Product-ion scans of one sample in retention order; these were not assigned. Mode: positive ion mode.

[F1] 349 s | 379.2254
w [0-8%]:
209.1219,239.9861,249.1421,250.0904,306.1545,363.2873
m [8-33%]:
176.0179,249.0880,305.1514,323.1631,377.2311
s [33-100%]:
175.0150,193.0248,379.2249

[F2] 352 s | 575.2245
w [0-8%]:
227.1615,339.1145,365.1335,572.4354
m [8-33%]:
155.0081,209.1521,261.1103,275.1264,314.2766,338.1081,537.2820,555.2968
s [33-100%]:
313.2743,337.1071

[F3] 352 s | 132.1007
w [0-8%]:
86.0424
m [8-33%]:
87.0874
s [33-100%]:
86.0964,132.1005

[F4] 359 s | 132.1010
m [8-33%]:
87.0983,91.0491
s [33-100%]:
86.0942,132.0986

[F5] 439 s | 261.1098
w [0-8%]:
125.1340,163.0791,174.1747,179.1976,227.1679,232.1310,243.1528,244.2327,245.1437
m [8-33%]:
101.0579,103.0762,126.0987,225.1538
s [33-100%]:
261.1110

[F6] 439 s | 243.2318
m [8-33%]:
74.9466,85.0989,103.0722,109.0993,117.0696,119.9085,133.0630,153.0929,157.1606,210.1535,224.1626,225.1190,241.2162
s [33-100%]:
243.2327

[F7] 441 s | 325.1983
w [0-8%]:
93.0689,107.0844,123.0766,123.1141,129.0916,134.1037,153.1272
m [8-33%]:
95.0877,146.0887,195.1801,277.2116,278.2196,323.2477
s [33-100%]:
325.1965

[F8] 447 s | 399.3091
w [0-8%]:
86.1049,91.0548,109.1012,175.1703,365.2870
m [8-33%]:
135.1116,171.1364,189.1620,235.1754,248.1906,293.2236,384.3391,397.3438
s [33-100%]:
399.3073

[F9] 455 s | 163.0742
w [0-8%]:
156.0114
m [8-33%]:
106.0347,114.9499,119.0458,137.9663,146.0023
s [33-100%]:
105.0331,163.0737

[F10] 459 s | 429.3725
s [33-100%]:
111.1172,125.1496,153.0930,193.1180,214.1404,225.1681,234.2316,393.3446,411.3589,411.4413,412.3669,427.2990,427.3466,429.3752

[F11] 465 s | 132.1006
w [0-8%]:
101.9993
m [8-33%]:
85.9851,87.0983,111.0197,117.9552,120.0282
s [33-100%]:
86.0946,132.1019

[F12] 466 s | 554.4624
m [8-33%]:
133.0835,139.0723,165.1291,177.8432,200.1269,211.1279,327.1995,538.4410,539.4324,552.3286,552.3683
s [33-100%]:
537.4378,551.3188,554.4655

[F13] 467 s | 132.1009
m [8-33%]:
87.9371,109.0142,111.0157,115.9624,121.0256
s [33-100%]:
86.0947,132.1001

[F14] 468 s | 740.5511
m [8-33%]:
197.1181,217.1032,241.1979,242.0816,265.2538,309.1609,310.2801,337.1030,423.3055,481.2357,737.4688,738.5233
s [33-100%]:
309.2779,740.5514

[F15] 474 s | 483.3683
w [0-8%]:
97.0995,109.0980,125.0911,133.0850,140.0654,153.0887,177.1061,189.1113,464.3531,466.3836,467.4041
m [8-33%]:
465.3762,481.3612
s [33-100%]:
483.3687

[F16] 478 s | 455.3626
m [8-33%]:
137.1320,187.1468,189.1591,191.1788,211.1351,217.1568,217.1974,285.2183,377.3194,439.3396,452.3649,453.3755
s [33-100%]:
437.3357,455.3590

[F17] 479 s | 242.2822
w [0-8%]:
103.8504,193.7855,225.0112
m [8-33%]:
115.0733,179.9804,182.7968,186.0958,209.1515,234.9923
s [33-100%]:
242.2855

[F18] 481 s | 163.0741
m [8-33%]:
106.0397,116.9491,117.9594,118.0653,121.0714
s [33-100%]:
105.0316,163.0733

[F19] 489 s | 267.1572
w [0-8%]:
156.9739,185.8931
m [8-33%]:
95.0879,97.0988,99.0418,129.0558,179.1445,189.8190,189.9560,202.7791,207.1217,231.2145,246.9587
s [33-100%]:
267.1578

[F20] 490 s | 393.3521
m [8-33%]:
109.1036,133.1040
s [33-100%]:
107.0864,125.1341,131.0844,157.1013,159.1140,161.1305,213.1714,255.2104,366.3334,377.3307,378.3271,393.3539

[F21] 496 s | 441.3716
w [0-8%]:
133.0952,216.1826,327.6676,339.2137,381.3603,422.3550
m [8-33%]:
189.1609,231.2066,259.2054,345.2740,423.3596,439.3566,439.3907
s [33-100%]:
441.3745

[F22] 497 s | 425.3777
m [8-33%]:
95.0819,149.1283,153.0904,177.1646,180.9882,207.1742,217.1953,245.2217,423.3241
s [33-100%]:
189.1621,205.1946,407.3669,423.2430,425.3795

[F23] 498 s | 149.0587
m [8-33%]:
106.0397,116.9792
s [33-100%]:
105.0314,149.0605

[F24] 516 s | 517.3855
m [8-33%]:
100.0771,168.0384,185.1537,188.1165,223.1608,229.1695,231.9221,234.1130,514.4692
s [33-100%]:
233.1141,261.1428,515.3701,515.3762,517.3826

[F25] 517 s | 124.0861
w [0-8%]:
84.0440,88.0191,90.0806
s [33-100%]:
124.0861

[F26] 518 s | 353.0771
m [8-33%]:
88.0732,113.0609,167.1454,199.1128,207.1701,217.1499,231.1961,242.1464,333.2032,334.3035,337.2221
s [33-100%]:
115.1119,351.2150,353.0809

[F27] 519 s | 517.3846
m [8-33%]:
86.0680,97.0674,173.1321,189.0883,199.1465,200.1098,262.1468,277.1491,413.2817,477.3477,514.4255,515.3619
s [33-100%]:
261.1446,517.3840

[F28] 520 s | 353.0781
m [8-33%]:
87.0427,123.0810,127.1096,142.9916,147.0129,175.1098,291.1442,293.7141,311.1525,331.2972,334.3002,351.1248,353.0824
s [33-100%]:
351.2145

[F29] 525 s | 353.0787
m [8-33%]:
86.1050,97.0988,111.0765,113.1349,151.0950,175.1363,180.1782,203.0479,313.2988,317.2059,322.1389,351.2613,353.0777
s [33-100%]:
351.2180

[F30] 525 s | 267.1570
m [8-33%]:
75.0413,95.0820,99.0793,123.0815,145.0432,157.1283,160.9310,207.1358,225.0385,231.1629,249.1487,265.1339,265.1696
s [33-100%]:
267.1569

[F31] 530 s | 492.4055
s [33-100%]:
86.0736,101.0578,107.0843,109.0981,121.1022,124.1221,125.0959,137.1326,159.1005,215.1073,365.1508,489.3615,490.3464,492.4097

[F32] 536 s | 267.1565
w [0-8%]:
87.0445,99.0437,104.8843,123.0767,126.0607,166.0908,209.0800,209.1145,231.0963,242.0690,249.1474,252.1333
m [8-33%]:
169.1275
s [33-100%]:
267.1555

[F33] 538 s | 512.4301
w [0-8%]:
113.0841,133.0653,134.1084,194.1268,328.7406,353.2683
m [8-33%]:
101.0594,113.0579,193.1213,195.1358,212.1318,510.3990
s [33-100%]:
142.9371,211.1328

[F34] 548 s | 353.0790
m [8-33%]:
87.0409,100.1189,110.0732,153.1323,158.9651,168.0359,179.1046,299.2661,316.2543,334.2020,351.1148,351.1765
s [33-100%]:
351.2143,353.0738

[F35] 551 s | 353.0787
m [8-33%]:
111.0806,115.1076,133.0882,179.1070,188.0264,216.9185,220.0182,227.1546,243.9499,301.2153,333.2357
s [33-100%]:
351.1782,351.2141,353.0790

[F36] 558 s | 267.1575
w [0-8%]:
146.0678,169.0533,175.1317,189.1246,207.1366,210.1025,227.1256,229.9142
m [8-33%]:
109.0623,123.0816,127.0765,208.0904,249.1510
s [33-100%]:
267.1578

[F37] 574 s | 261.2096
w [0-8%]:
183.1684,186.9033,201.2089,217.1861,226.2566,227.2176,227.2506,228.2557,233.2359,251.3181
m [8-33%]:
207.2265,225.2348,243.2178
s [33-100%]:
261.2093

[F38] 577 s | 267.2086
w [0-8%]:
191.1593,209.1611,231.1052
m [8-33%]:
111.1359,136.1127,150.1313,181.1566,185.1519,189.1580,233.2316,234.1099,241.2633,249.1950
s [33-100%]:
267.2092

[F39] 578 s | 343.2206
m [8-33%]:
105.0531,162.9205,164.1082,211.1323,233.0829,241.1181,285.2341,297.1133,305.1304,327.2421,327.2744,341.2875,341.3305
s [33-100%]:
163.1061

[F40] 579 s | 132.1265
w [0-8%]:
87.1209
m [8-33%]:
85.9834,112.0389,117.9804
s [33-100%]:
86.1119,132.1273

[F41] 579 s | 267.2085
w [0-8%]:
121.1213,137.0863,163.1388,226.1514,243.1164,251.1607
m [8-33%]:
101.0756,149.1188,173.1868,207.1777,225.1569,249.1945,250.2038
s [33-100%]:
267.2077

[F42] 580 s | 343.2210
w [0-8%]:
164.1057,164.1279,185.1652,209.1177,223.1832,227.2047,227.9665,279.2986,307.2521
m [8-33%]:
105.0528,106.0562,209.2010,341.2946
s [33-100%]:
163.1060

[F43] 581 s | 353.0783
m [8-33%]:
89.0555,151.0927,214.0970,226.9542,228.1268,283.1650,284.8199,285.0614,285.1151,311.2372,351.1653,351.2713,353.0782
s [33-100%]:
351.2148

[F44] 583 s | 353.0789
m [8-33%]:
115.1079,174.1541,181.1618,216.9223,219.0968,248.1569,292.9760,333.2003,334.3110,338.1132
s [33-100%]:
151.0943,226.9523,351.2150,353.0821

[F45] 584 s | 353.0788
m [8-33%]:
90.9753,105.0045,133.0952,151.0944,157.0909,173.0720,216.9186,217.0768,317.2555,334.3001,351.1745,351.2619
s [33-100%]:
351.2147,353.0791

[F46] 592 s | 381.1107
s [33-100%]:
90.9754,115.1100,153.0907,164.0836,175.9582,181.1590,195.1278,242.9207,243.9442,312.0398,337.1706,363.3096,371.1200,379.2113

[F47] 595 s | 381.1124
s [33-100%]:
87.0457,174.9380,176.0665,178.9346,242.9270,281.3051,313.0637,315.2270,321.1414,334.8933,337.2109,338.1131,365.2083,379.1505

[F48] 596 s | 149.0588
w [0-8%]:
85.9632
m [8-33%]:
80.9448,91.0519,106.0359,107.0824,109.0870,110.0817,113.1161,116.9709,123.9607
s [33-100%]:
105.0316,149.0577

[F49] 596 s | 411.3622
m [8-33%]:
109.1078,124.0824,143.0704,173.1613,197.1315,218.9266,224.1601,257.1840,275.2699,345.0419,396.2875,396.9396,409.1509
s [33-100%]:
411.3605

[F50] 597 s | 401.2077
m [8-33%]:
80.9442,213.0713,233.0740,257.1453,264.1736,301.1500,360.1899
s [33-100%]:
205.0641,267.0861,319.1632,334.1620,341.0393,399.1479,399.3083

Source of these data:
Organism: Homo sapiens
Acquired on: maXis
Preparation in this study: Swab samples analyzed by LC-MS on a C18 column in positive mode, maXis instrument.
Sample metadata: method: C18 column, positive mode, maXis; material: skin swab, ear
Study: Surferbiome London
Tags: surferbiome, american gut
